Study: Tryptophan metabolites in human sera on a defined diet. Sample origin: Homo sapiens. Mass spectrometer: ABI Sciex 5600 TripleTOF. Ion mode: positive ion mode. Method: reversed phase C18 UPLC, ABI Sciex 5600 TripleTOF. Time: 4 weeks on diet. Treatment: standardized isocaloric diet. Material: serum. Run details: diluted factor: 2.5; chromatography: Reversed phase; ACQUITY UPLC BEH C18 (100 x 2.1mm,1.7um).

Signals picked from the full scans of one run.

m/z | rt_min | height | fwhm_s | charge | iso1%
339.253 | 13.03 | 1.1e4 | 9 | - | -
299.256 | 13.03 | 8.1e3 | 14 | - | -
256.255 | 13.03 | 5.7e3 | 9 | 1 | 18
338.305 | 13.03 | 5.4e3 | 18 | - | -
298.308 | 13.03 | 4.7e3 | 21 | 1 | 18
316.320 | 13.03 | 3.6e3 | 12 | - | -
267.187 | 13.03 | 1.8e3 | 12 | - | -
195.157 | 13.03 | 1.5e3 | 11 | - | -
465.300 | 13.03 | 1.5e3 | 9 | - | -
295.222 | 13.03 | 1.0e3 | 12 | - | -
229.168 | 13.03 | 7.5e2 | 9 | - | -
171.118 | 13.03 | 7.4e2 | 9 | - | -
415.260 | 13.07 | 3.0e4 | 9 | - | -
497.331 | 13.07 | 2.2e4 | 9 | 1 | 26
437.245 | 13.07 | 2.2e4 | 14 | 1 | 28
457.333 | 13.07 | 1.8e4 | 9 | 1 | 27
475.346 | 13.07 | 2.6e3 | 21 | - | -
492.375 | 13.07 | 2.4e3 | 11 | 1 | 34
336.289 | 13.11 | 7.7e3 | 21 | 1 | 23
195.121 | 13.11 | 4.7e3 | 9 | 1 | 13
296.292 | 13.11 | 4.2e3 | 23 | 1 | 23
314.304 | 13.11 | 4.1e3 | 14 | 1 | 20
167.086 | 13.11 | 3.5e3 | 9 | - | -
425.302 | 13.11 | 2.4e3 | 11 | 1 | 25
385.303 | 13.11 | 1.3e3 | 9 | 1 | 23
491.363 | 13.11 | 8.5e2 | 16 | - | -
427.412 | 13.15 | 4.4e3 | 9 | - | -
423.286 | 13.15 | 1.0e3 | 30 | - | -
186.204 | 13.15 | 9.9e2 | 7 | - | -
415.368 | 13.15 | 8.9e2 | 9 | - | -
414.318 | 13.15 | 8.8e2 | 34 | - | -
468.364 | 13.19 | 9.8e3 | 9 | - | -
318.276 | 13.19 | 6.5e3 | 21 | 1 | 22
326.416 | 13.19 | 2.7e3 | 7 | - | -
421.269 | 13.19 | 2.1e3 | 14 | - | -
279.281 | 13.19 | 1.7e3 | 25 | - | -
353.234 | 13.19 | 1.2e3 | 14 | - | -
403.293 | 13.19 | 1.1e3 | 18 | - | -
439.321 | 13.19 | 9.4e2 | 21 | - | -
447.325 | 13.19 | 8.9e2 | 14 | - | -
437.248 | 13.23 | 2.2e3 | 9 | - | -
325.235 | 13.23 | 2.0e3 | 9 | 1 | 19
243.185 | 13.23 | 1.1e3 | 9 | - | -
249.211 | 13.23 | 1.0e3 | 14 | - | -
380.300 | 13.26 | 2.5e4 | 9 | - | -
397.302 | 13.26 | 1.2e4 | 9 | 1 | 26
357.305 | 13.26 | 5.4e3 | 9 | 1 | 22
339.253 | 13.26 | 1.5e3 | 9 | - | -
427.318 | 13.30 | 1.3e4 | 9 | 1 | 31
471.351 | 13.30 | 9.8e3 | 9 | - | -
489.362 | 13.30 | 6.7e3 | 9 | - | -
437.304 | 13.30 | 1.3e3 | 14 | - | -
257.202 | 13.34 | 7.3e4 | 7 | 1 | 13
468.362 | 13.34 | 5.1e4 | 9 | 1 | 36
278.278 | 13.34 | 1.1e4 | 18 | - | -
279.188 | 13.34 | 9.3e3 | 7 | - | -
171.118 | 13.34 | 2.9e3 | 9 | - | -
423.249 | 13.34 | 1.8e3 | 16 | 1 | 19
239.190 | 13.34 | 1.7e3 | 9 | - | -
401.264 | 13.34 | 1.3e3 | 11 | - | -
261.250 | 13.34 | 1.2e3 | 21 | 1 | 19
125.106 | 13.34 | 1.2e3 | 12 | - | -
475.380 | 13.38 | 3.0e3 | 12 | 1 | 39
296.292 | 13.38 | 2.8e3 | 9 | - | -
296.327 | 13.38 | 1.5e3 | 14 | 1 | 21
325.236 | 13.38 | 1.3e3 | 9 | - | -
478.385 | 13.38 | 1.2e3 | 25 | 1 | 46
122.107 | 13.38 | 1.1e3 | 37 | 1 | 13
453.396 | 13.38 | 9.9e2 | 9 | - | -
470.426 | 13.38 | 8.5e2 | 9 | - | -
285.236 | 13.38 | 7.4e2 | 14 | - | -
495.889 | 13.38 | 7.3e2 | 14 | 1 | 20
353.270 | 13.42 | 2.4e3 | 9 | - | -
454.338 | 13.42 | 2.3e3 | 11 | 2 | 39
476.351 | 13.42 | 2.1e3 | 11 | 2 | 40
439.318 | 13.42 | 1.9e3 | 9 | - | -
275.192 | 13.42 | 1.7e3 | 9 | - | -
315.252 | 13.42 | 1.3e3 | 9 | - | -
498.368 | 13.42 | 1.1e3 | 16 | 2 | 43
281.203 | 13.42 | 9.6e2 | 7 | - | -
473.875 | 13.42 | 8.4e2 | 11 | - | -
298.308 | 13.42 | 7.8e2 | 11 | - | -
443.346 | 13.42 | 7.6e2 | 11 | - | -
451.859 | 13.42 | 7.3e2 | 14 | - | -
429.426 | 13.46 | 2.9e3 | 9 | - | -
431.348 | 13.46 | 2.5e3 | 11 | - | -
331.300 | 13.46 | 1.9e3 | 14 | 1 | 27
270.273 | 13.46 | 1.2e3 | 9 | - | -
271.292 | 13.46 | 9.1e2 | 21 | - | -
429.844 | 13.46 | 8.0e2 | 9 | 2 | 43
277.248 | 13.46 | 7.5e2 | 21 | - | -
294.275 | 13.49 | 6.3e3 | 11 | 1 | 23
316.260 | 13.49 | 5.6e3 | 11 | 1 | 23
334.273 | 13.49 | 2.8e3 | 18 | 1 | 29
413.315 | 13.49 | 2.5e3 | 55 | - | -
410.305 | 13.49 | 2.0e3 | 9 | 2 | 41
388.289 | 13.49 | 1.4e3 | 14 | 2 | 44
399.311 | 13.49 | 8.9e2 | 41 | 2 | 40
312.288 | 13.49 | 7.9e2 | 9 | - | -
407.827 | 13.49 | 7.7e2 | 9 | 2 | 45
485.368 | 13.53 | 5.3e4 | 7 | 1 | 27
437.265 | 13.53 | 3.9e3 | 11 | - | -
452.330 | 13.53 | 2.8e3 | 9 | - | -
271.236 | 13.53 | 2.8e3 | 9 | 1 | 22
307.298 | 13.53 | 2.7e3 | 14 | 1 | 24
413.185 | 13.53 | 2.4e3 | 9 | - | -
369.216 | 13.53 | 1.5e3 | 9 | - | -
427.321 | 13.53 | 1.4e3 | 9 | - | -
280.294 | 13.57 | 6.5e4 | 9 | 1 | 17
494.382 | 13.57 | 3.4e4 | 9 | 1 | 29
320.292 | 13.57 | 2.9e4 | 25 | 1 | 21
263.266 | 13.57 | 7.5e3 | 9 | 1 | 20
245.253 | 13.57 | 2.6e3 | 9 | 1 | 19
415.282 | 13.57 | 2.0e3 | 9 | - | -
229.168 | 13.57 | 1.1e3 | 18 | - | -
429.339 | 13.57 | 8.4e2 | 9 | 1 | 40
411.319 | 13.61 | 1.1e4 | 14 | 1 | 24
371.322 | 13.61 | 4.3e3 | 7 | - | -
353.271 | 13.61 | 1.2e3 | 9 | - | -
339.253 | 13.65 | 1.2e3 | 9 | 1 | 23
337.292 | 13.65 | 1.0e3 | 21 | - | -
497.367 | 13.65 | 7.9e2 | 11 | - | -
453.334 | 13.69 | 1.5e3 | 16 | - | -
483.865 | 13.69 | 1.3e3 | 12 | - | -
244.218 | 13.69 | 1.0e3 | 18 | 1 | 25
472.369 | 13.69 | 9.5e2 | 12 | - | -
482.380 | 13.72 | 3.2e4 | 9 | - | -
296.291 | 13.72 | 2.3e4 | 23 | - | -
318.276 | 13.72 | 1.9e4 | 9 | 1 | 20
228.220 | 13.72 | 3.8e3 | 12 | 1 | 14
461.347 | 13.72 | 3.4e3 | 9 | 2 | 44
439.331 | 13.72 | 2.9e3 | 9 | 2 | 47
226.204 | 13.72 | 1.4e3 | 12 | 1 | 16
458.868 | 13.72 | 1.4e3 | 9 | 2 | 49
450.353 | 13.72 | 1.2e3 | 9 | 2 | 49
436.851 | 13.72 | 1.0e3 | 14 | 2 | 48
428.337 | 13.72 | 8.3e2 | 18 | 2 | 56
257.254 | 13.76 | 3.3e3 | 7 | - | -
408.356 | 13.76 | 2.3e3 | 12 | - | -
478.349 | 13.80 | 2.8e4 | 11 | - | -
186.167 | 13.80 | 7.3e2 | 7 | - | -
279.678 | 13.84 | 1.3e3 | 9 | - | -
395.298 | 13.88 | 1.6e3 | 11 | 2 | 46
417.315 | 13.88 | 1.3e3 | 11 | 2 | 60
369.394 | 13.92 | 3.0e4 | 32 | 1 | 33
278.278 | 13.92 | 1.0e3 | 25 | - | -
489.399 | 13.92 | 9.4e2 | 9 | - | -
497.401 | 13.95 | 3.3e4 | 7 | - | -
277.247 | 13.95 | 1.8e3 | 12 | 1 | 22
267.677 | 13.95 | 1.6e3 | 7 | - | -
295.260 | 13.95 | 1.1e3 | 9 | - | -
379.252 | 13.95 | 7.5e2 | 7 | - | -
293.242 | 13.95 | 7.3e2 | 9 | - | -
297.295 | 13.99 | 5.5e3 | 25 | - | -
319.280 | 13.99 | 4.7e3 | 14 | - | -
490.372 | 13.99 | 3.3e3 | 12 | 2 | 56
279.263 | 13.99 | 2.6e3 | 25 | 1 | 24
385.342 | 13.99 | 1.5e3 | 12 | - | -
479.379 | 13.99 | 1.5e3 | 14 | 2 | 44
487.893 | 13.99 | 1.4e3 | 12 | 2 | 65
468.355 | 14.03 | 3.5e3 | 11 | 2 | 50
235.194 | 14.03 | 1.8e3 | 9 | 1 | 24
457.361 | 14.03 | 1.4e3 | 11 | 2 | 49
465.877 | 14.03 | 1.3e3 | 11 | 2 | 56
371.402 | 14.03 | 1.3e3 | 97 | - | -
451.284 | 14.07 | 1.3e4 | 7 | - | -
429.299 | 14.07 | 9.8e3 | 7 | - | -
446.840 | 14.11 | 1.2e3 | 11 | 2 | 48
353.271 | 14.11 | 1.1e3 | 11 | - | -
443.861 | 14.11 | 1.0e3 | 9 | 1 | 16
435.347 | 14.11 | 9.5e2 | 9 | 2 | 44
496.397 | 14.15 | 1.6e5 | 9 | - | -
497.400 | 14.15 | 1.4e5 | 7 | - | -
499.406 | 14.15 | 6.1e3 | 7 | - | -
454.346 | 14.15 | 5.0e3 | 11 | - | -
478.385 | 14.15 | 2.7e3 | 9 | - | -
267.677 | 14.18 | 2.4e3 | 9 | - | -
480.365 | 14.22 | 1.7e3 | 9 | - | -
365.179 | 14.22 | 1.4e3 | 9 | - | -
432.322 | 14.22 | 7.5e2 | 14 | - | -
465.302 | 14.26 | 1.0e4 | 7 | - | -
443.317 | 14.26 | 4.6e3 | 7 | - | -
281.280 | 14.26 | 1.5e3 | 14 | - | -
424.323 | 14.26 | 1.2e3 | 11 | 2 | 54
401.335 | 14.26 | 1.2e3 | 9 | - | -
402.307 | 14.26 | 9.7e2 | 12 | 2 | 59
445.366 | 14.26 | 9.3e2 | 7 | - | -
410.307 | 14.26 | 8.6e2 | 14 | - | -
461.345 | 14.26 | 7.6e2 | 9 | 1 | 26
460.345 | 14.30 | 1.5e3 | 12 | - | -
489.397 | 14.30 | 7.8e2 | 7 | - | -
335.164 | 14.34 | 1.3e4 | 9 | - | -
313.179 | 14.34 | 2.3e3 | 18 | - | -
149.038 | 14.34 | 2.2e3 | 9 | - | -
205.107 | 14.34 | 2.2e3 | 9 | - | -
303.266 | 14.34 | 1.9e3 | 9 | - | -
91.061 | 14.34 | 1.0e3 | 9 | - | -
343.262 | 14.34 | 8.3e2 | 7 | - | -
480.366 | 14.38 | 2.3e3 | 14 | - | -
315.253 | 14.38 | 1.1e3 | 11 | - | -
219.196 | 14.38 | 1.0e3 | 11 | - | -
353.219 | 14.38 | 8.5e2 | 9 | - | -
284.326 | 14.41 | 6.0e4 | 14 | 1 | 18
280.687 | 14.41 | 2.1e3 | 11 | - | -
298.308 | 14.45 | 1.1e4 | 14 | 1 | 25
482.417 | 14.45 | 8.7e3 | 11 | 1 | 25
481.404 | 14.45 | 3.2e3 | 18 | - | -
438.350 | 14.45 | 2.1e3 | 7 | 1 | 11
339.338 | 14.45 | 1.3e3 | 11 | 1 | 23
475.364 | 14.49 | 1.7e3 | 11 | 2 | 39
393.271 | 14.49 | 1.5e3 | 16 | - | -
443.316 | 14.49 | 9.8e2 | 11 | - | -
320.292 | 14.53 | 1.2e4 | 11 | 1 | 28
280.295 | 14.53 | 8.2e3 | 16 | 1 | 30
308.329 | 14.53 | 6.1e3 | 16 | 1 | 23
348.327 | 14.53 | 4.2e3 | 9 | 1 | 22
301.175 | 14.53 | 3.8e3 | 9 | 1 | 20
263.266 | 14.53 | 1.6e3 | 14 | 1 | 21
449.343 | 14.53 | 1.2e3 | 18 | 1 | 36
291.300 | 14.53 | 9.4e2 | 11 | 1 | 22
453.347 | 14.57 | 1.1e3 | 14 | 1 | 19
413.315 | 14.61 | 3.6e3 | 30 | 1 | 27
489.341 | 14.61 | 1.3e3 | 14 | 1 | 39
474.362 | 14.61 | 1.2e3 | 21 | - | -
395.267 | 14.61 | 7.4e2 | 14 | - | -
479.319 | 14.64 | 6.3e3 | 9 | 1 | 28
257.275 | 14.64 | 2.4e3 | 16 | 1 | 19
425.339 | 14.64 | 1.8e3 | 25 | - | -
465.337 | 14.64 | 1.6e3 | 16 | 1 | 35
407.328 | 14.64 | 1.1e3 | 16 | - | -
214.203 | 14.72 | 3.5e3 | 7 | - | -
212.187 | 14.72 | 2.5e3 | 11 | - | -
56.053 | 14.72 | 1.7e3 | 83 | - | -
236.188 | 14.72 | 1.1e3 | 14 | - | -
195.158 | 14.72 | 9.3e2 | 18 | - | -
464.370 | 14.72 | 7.9e2 | 28 | 1 | 27
479.318 | 14.80 | 1.1e4 | 7 | - | -
457.334 | 14.80 | 6.4e3 | 7 | 1 | 24
493.398 | 14.84 | 7.5e2 | 16 | 2 | 38
228.256 | 14.87 | 1.3e4 | 7 | 1 | 15
324.326 | 14.87 | 3.1e3 | 18 | 1 | 26
346.311 | 14.87 | 2.0e3 | 21 | - | -
410.811 | 14.87 | 1.1e3 | 55 | - | -
236.188 | 14.91 | 1.9e3 | 9 | - | -
197.174 | 14.91 | 1.2e3 | 9 | - | -
252.185 | 14.91 | 1.1e3 | 11 | - | -
451.217 | 14.95 | 1.5e3 | 9 | 1 | 19
352.285 | 14.99 | 1.3e4 | 9 | 1 | 25
306.274 | 14.99 | 2.1e3 | 11 | 1 | 26
172.150 | 14.99 | 1.8e3 | 9 | - | -
155.121 | 14.99 | 1.1e3 | 9 | - | -
200.184 | 14.99 | 1.1e3 | 9 | - | -
312.288 | 14.99 | 8.6e2 | 9 | - | -
375.365 | 14.99 | 8.5e2 | 11 | - | -
324.326 | 15.03 | 1.6e3 | 9 | - | -
346.311 | 15.03 | 9.1e2 | 9 | - | -
401.336 | 15.07 | 1.7e3 | 9 | - | -
482.375 | 15.10 | 1.6e3 | 14 | 2 | 31
471.351 | 15.14 | 4.2e3 | 9 | - | -
488.378 | 15.14 | 1.5e3 | 7 | - | -
493.336 | 15.18 | 9.7e3 | 7 | 1 | 31
278.278 | 15.22 | 7.5e2 | 16 | - | -
254.275 | 15.26 | 2.6e4 | 9 | 1 | 15
352.286 | 15.26 | 5.6e3 | 7 | 1 | 21
172.150 | 15.26 | 5.6e3 | 7 | - | -
155.121 | 15.26 | 4.2e3 | 7 | - | -
194.135 | 15.26 | 2.8e3 | 7 | - | -
109.110 | 15.26 | 2.6e3 | 7 | - | -
306.274 | 15.26 | 1.6e3 | 7 | - | -
171.118 | 15.26 | 1.3e3 | 7 | - | -
401.336 | 15.26 | 1.1e3 | 18 | 1 | 29
441.334 | 15.26 | 8.3e2 | 12 | 1 | 26
310.344 | 15.30 | 8.8e4 | 16 | 1 | 25
409.303 | 15.30 | 1.1e3 | 9 | - | -
293.316 | 15.33 | 2.2e3 | 14 | 1 | 26
333.317 | 15.33 | 1.6e3 | 12 | 1 | 33
332.329 | 15.33 | 9.7e2 | 14 | - | -
309.366 | 15.33 | 8.8e2 | 14 | - | -
349.314 | 15.37 | 2.0e3 | 7 | - | -
416.363 | 15.37 | 1.6e3 | 9 | - | -
315.209 | 15.37 | 1.2e3 | 7 | 1 | 20
331.301 | 15.37 | 8.9e2 | 7 | - | -
309.239 | 15.41 | 1.6e3 | 9 | 1 | 18
482.381 | 15.45 | 8.8e3 | 7 | - | -
254.275 | 15.49 | 8.1e3 | 9 | 1 | 19
421.305 | 15.56 | 1.8e3 | 7 | - | -
399.319 | 15.60 | 1.3e3 | 9 | - | -
473.400 | 15.60 | 1.1e3 | 12 | - | -
429.368 | 15.60 | 9.2e2 | 12 | - | -
283.294 | 15.64 | 3.4e4 | 14 | 1 | 17
265.281 | 15.64 | 2.5e4 | 14 | 1 | 18
199.189 | 15.64 | 1.2e3 | 14 | 1 | 16
247.268 | 15.68 | 4.5e3 | 14 | 1 | 23
451.218 | 15.68 | 4.0e3 | 9 | - | -
473.202 | 15.68 | 2.0e3 | 9 | - | -
213.207 | 15.68 | 1.4e3 | 12 | 1 | 26
227.224 | 15.68 | 1.1e3 | 14 | - | -
185.172 | 15.68 | 9.3e2 | 16 | 1 | 20
467.352 | 15.68 | 8.6e2 | 11 | - | -
427.355 | 15.68 | 8.6e2 | 16 | - | -
171.155 | 15.68 | 8.3e2 | 14 | 1 | 13
297.312 | 15.68 | 7.6e2 | 32 | - | -
331.301 | 15.68 | 7.4e2 | 14 | - | -
242.274 | 15.72 | 4.2e3 | 9 | - | -
348.327 | 15.72 | 2.5e3 | 9 | 1 | 38
326.343 | 15.72 | 2.3e3 | 9 | 1 | 23
280.294 | 15.79 | 5.9e4 | 9 | 1 | 21
263.266 | 15.79 | 7.0e3 | 9 | - | -
485.368 | 15.79 | 6.7e3 | 9 | 1 | 27
336.365 | 15.79 | 2.0e3 | 9 | 1 | 25
449.201 | 15.79 | 1.9e3 | 11 | 1 | 23
376.362 | 15.79 | 8.0e2 | 9 | - | -
308.329 | 15.83 | 1.4e3 | 21 | - | -
466.384 | 15.95 | 1.6e3 | 9 | - | -
263.266 | 15.99 | 9.2e3 | 14 | 1 | 21
245.253 | 15.99 | 2.4e3 | 14 | 1 | 24
302.279 | 15.99 | 2.3e3 | 14 | 1 | 27
280.294 | 16.02 | 7.2e4 | 14 | 1 | 24
310.345 | 16.10 | 7.2e3 | 21 | 1 | 25
268.293 | 16.22 | 1.7e3 | 9 | 1 | 24
303.265 | 16.37 | 1.4e3 | 7 | - | -
283.294 | 16.41 | 2.0e3 | 16 | 1 | 27
336.317 | 16.45 | 3.7e3 | 21 | 2 | 49
499.386 | 16.45 | 2.0e3 | 7 | - | -
265.281 | 16.45 | 1.6e3 | 16 | 1 | 21
343.827 | 16.45 | 1.2e3 | 28 | 1 | 8
384.370 | 16.45 | 1.1e3 | 34 | 2 | 51
184.091 | 16.45 | 1.0e3 | 41 | - | -
370.353 | 16.45 | 9.8e2 | 18 | 2 | 52
355.324 | 16.45 | 7.9e2 | 18 | - | -
380.321 | 16.48 | 2.4e3 | 9 | 1 | 25
487.419 | 16.60 | 1.4e3 | 16 | - | -
279.263 | 16.64 | 7.6e3 | 9 | - | -
443.386 | 16.64 | 1.0e3 | 18 | 1 | 30
338.380 | 16.68 | 1.9e4 | 21 | 1 | 27
437.339 | 16.68 | 3.3e3 | 14 | - | -
340.395 | 16.68 | 3.2e3 | 25 | 1 | 28
393.343 | 16.68 | 9.7e2 | 16 | 1 | 22
329.308 | 16.71 | 6.1e3 | 18 | 2 | 49
328.300 | 16.71 | 1.3e3 | 14 | 2 | 42
336.364 | 16.71 | 9.9e2 | 11 | 1 | 31
256.290 | 16.87 | 1.4e5 | 9 | - | -
257.294 | 16.87 | 7.4e4 | 9 | 1 | 9
255.486 | 16.87 | 2.5e3 | 9 | - | -
278.275 | 16.87 | 1.1e3 | 9 | - | -
200.185 | 16.87 | 9.0e2 | 7 | - | -
356.837 | 16.98 | 1.6e3 | 39 | - | -
413.314 | 17.06 | 1.7e4 | 23 | 1 | 30
391.329 | 17.06 | 9.7e3 | 21 | 1 | 30
356.335 | 17.14 | 2.8e3 | 44 | 1 | 20
149.037 | 17.14 | 1.7e3 | 21 | 1 | 9
279.189 | 17.14 | 1.7e3 | 21 | 1 | 24
261.177 | 17.14 | 1.3e3 | 23 | 1 | 25
398.809 | 17.14 | 1.0e3 | 30 | 2 | 48
352.256 | 17.14 | 9.7e2 | 7 | - | -
478.385 | 17.14 | 8.0e2 | 11 | - | -
283.012 | 17.44 | 3.0e3 | 12 | - | -
282.310 | 17.48 | 2.0e5 | 14 | 1 | 26
265.281 | 17.52 | 8.4e3 | 16 | 1 | 31
247.268 | 17.52 | 3.5e3 | 16 | 1 | 25
304.294 | 17.52 | 3.2e3 | 16 | 1 | 27
281.419 | 17.52 | 3.0e3 | 16 | - | -
329.284 | 17.52 | 1.7e3 | 12 | 1 | 27
269.255 | 17.56 | 3.6e3 | 9 | - | -
237.246 | 17.56 | 8.1e2 | 9 | - | -
60.048 | 17.60 | 1.3e3 | 18 | - | -
122.107 | 17.60 | 8.7e2 | 16 | - | -
54.012 | 17.63 | 6.2e3 | 18 | - | -
398.808 | 17.71 | 8.5e2 | 21 | 2 | 68
56.053 | 17.75 | 8.0e2 | 23 | - | -
282.309 | 17.79 | 1.2e5 | 18 | - | -
265.281 | 17.83 | 4.4e3 | 18 | 1 | 20
281.420 | 17.83 | 1.2e3 | 18 | - | -
283.313 | 17.94 | 4.9e4 | 18 | 1 | 8
247.268 | 17.94 | 1.5e3 | 18 | - | -
304.295 | 17.94 | 1.3e3 | 18 | - | -
305.281 | 18.02 | 8.2e3 | 9 | 1 | 24
60.048 | 18.02 | 1.1e3 | 87 | - | -
287.268 | 18.02 | 1.1e3 | 9 | 1 | 31
343.326 | 18.32 | 1.3e4 | 39 | 2 | 47
184.092 | 18.36 | 2.1e3 | 21 | - | -
371.309 | 18.36 | 1.2e3 | 23 | 2 | 39
264.298 | 18.36 | 1.1e3 | 14 | 1 | 27
270.309 | 18.40 | 1.7e3 | 9 | 1 | 18
56.053 | 18.40 | 1.1e3 | 74 | 1 | 5
281.279 | 18.48 | 4.9e3 | 11 | 1 | 22
263.266 | 18.48 | 4.7e3 | 11 | 1 | 23
245.252 | 18.48 | 1.1e3 | 11 | 1 | 21
366.416 | 18.52 | 1.8e3 | 41 | 1 | 32
331.301 | 18.59 | 1.1e3 | 9 | 1 | 24
398.809 | 18.90 | 8.4e2 | 23 | - | -
122.107 | 18.90 | 8.1e2 | 76 | - | -
357.343 | 19.05 | 9.8e2 | 25 | 2 | 54
411.819 | 19.05 | 8.0e2 | 25 | 2 | 57
412.826 | 19.05 | 7.8e2 | 21 | - | -
342.318 | 19.09 | 3.3e3 | 16 | 2 | 52
228.220 | 19.09 | 1.3e3 | 9 | 1 | 16
408.356 | 19.09 | 1.1e3 | 9 | 1 | 31
226.204 | 19.09 | 9.6e2 | 14 | 1 | 20
353.355 | 19.90 | 8.0e2 | 14 | - | -
